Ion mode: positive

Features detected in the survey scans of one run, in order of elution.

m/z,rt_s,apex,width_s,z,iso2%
615.546,1064,4.7e1,9,-,-
642.596,1064,4.6e1,4,-,-
560.515,1064,4.6e1,7,-,-
904.761,1064,2.4e1,3,-,-
528.547,1064,1.7e1,6,-,-
589.544,1065,5.0e1,11,-,-
671.615,1065,4.9e1,9,-,-
587.526,1065,4.7e1,20,-,-
586.519,1065,4.1e1,5,-,-
510.503,1065,3.8e1,6,-,-
599.540,1065,3.7e1,6,-,-
523.493,1065,3.5e1,6,-,-
710.687,1065,3.1e1,4,-,-
487.375,1065,2.1e1,6,-,-
583.612,1065,1.8e1,4,-,-
581.459,1065,1.1e1,5,-,-
526.532,1065,4.8e1,22,-,-
656.603,1065,4.3e1,15,-,-
665.659,1065,4.1e1,5,-,-
585.504,1065,3.7e1,4,-,-
685.621,1065,3.2e1,7,-,-
541.549,1065,2.8e1,7,-,-
715.626,1065,2.6e1,4,-,-
705.709,1065,2.5e1,5,-,-
707.500,1065,1.9e1,4,-,-
304.982,1065,1.6e1,4,-,-
581.579,1066,5.3e1,5,-,-
645.612,1066,5.1e1,4,-,-
553.543,1066,4.5e1,5,-,-
522.504,1066,3.9e1,9,-,-
898.798,1066,3.0e1,3,-,-
597.495,1066,2.5e1,4,-,-
529.446,1066,2.1e1,4,-,-
543.453,1066,2.0e1,4,-,-
273.172,1066,1.8e1,4,-,-
541.440,1066,1.7e1,3,-,-
513.416,1066,1.6e1,4,-,-
406.333,1066,2.7e1,7,-,-
733.574,1066,2.5e1,4,-,-
598.638,1066,2.2e1,5,-,-
145.990,1067,3.5e1,5,-,-
124.093,1067,1.2e1,3,-,-
548.516,1068,5.3e1,22,-,-
637.634,1068,4.9e1,6,-,-
615.558,1068,4.6e1,7,-,-
571.487,1068,4.1e1,5,-,-
103.507,1069,4.5e1,2,-,-
275.886,1070,5.2e1,5,-,-
195.997,1070,2.4e1,4,-,-
374.802,1070,2.3e1,4,-,-
158.006,1070,5.3e1,4,-,-
169.979,1070,5.2e1,4,-,-
137.969,1070,4.8e1,5,-,-
178.994,1070,3.3e1,4,-,-
479.722,1070,2.7e1,4,-,-
360.816,1070,2.7e1,4,-,-
593.643,1070,1.7e1,2,-,-
358.814,1071,4.9e1,3,-,-
370.834,1071,4.4e1,7,-,-
124.962,1071,3.0e1,2,-,-
342.816,1071,2.7e1,5,-,-
459.737,1071,2.5e1,3,-,-
155.978,1071,2.3e1,3,-,-
139.472,1071,2.1e1,3,-,-
126.964,1072,3.7e1,6,-,-
608.635,1072,1.2e1,3,-,-
396.745,1072,3.7e1,4,-,-
446.721,1072,2.2e1,6,-,-
516.741,1072,1.2e1,3,-,-
286.891,1073,3.5e1,5,-,-
458.750,1073,2.8e1,5,-,-
217.869,1073,2.3e1,6,-,-
133.931,1073,3.2e1,5,-,-
231.864,1073,1.9e1,3,-,-
293.859,1074,3.8e1,3,-,-
429.729,1074,1.8e1,3,-,-
294.867,1074,2.4e1,3,-,-
379.796,1074,1.4e1,4,-,-
270.890,1075,4.6e1,7,-,-
434.722,1075,2.3e1,6,-,-
325.834,1075,1.8e1,4,-,-
449.797,1075,1.4e1,5,-,-
300.900,1075,2.8e1,3,-,-
109.022,1075,2.2e1,5,-,-
508.712,1075,1.8e1,5,-,-
346.797,1075,1.1e1,4,-,-
163.995,1076,1.8e1,6,-,-
100.015,1076,9.1e0,3,-,-
262.865,1077,2.8e1,7,-,-
293.867,1077,1.7e1,2,-,-
140.964,1077,2.8e1,9,-,-
127.969,1077,2.3e1,5,-,-
129.956,1077,2.1e1,3,-,-
138.994,1077,1.6e1,4,-,-
143.043,1077,1.0e1,4,-,-
184.984,1078,3.7e1,6,-,-
130.011,1078,1.9e1,5,-,-
127.458,1078,1.7e1,3,-,-
153.960,1078,1.6e1,5,-,-
125.473,1078,1.6e1,6,-,-
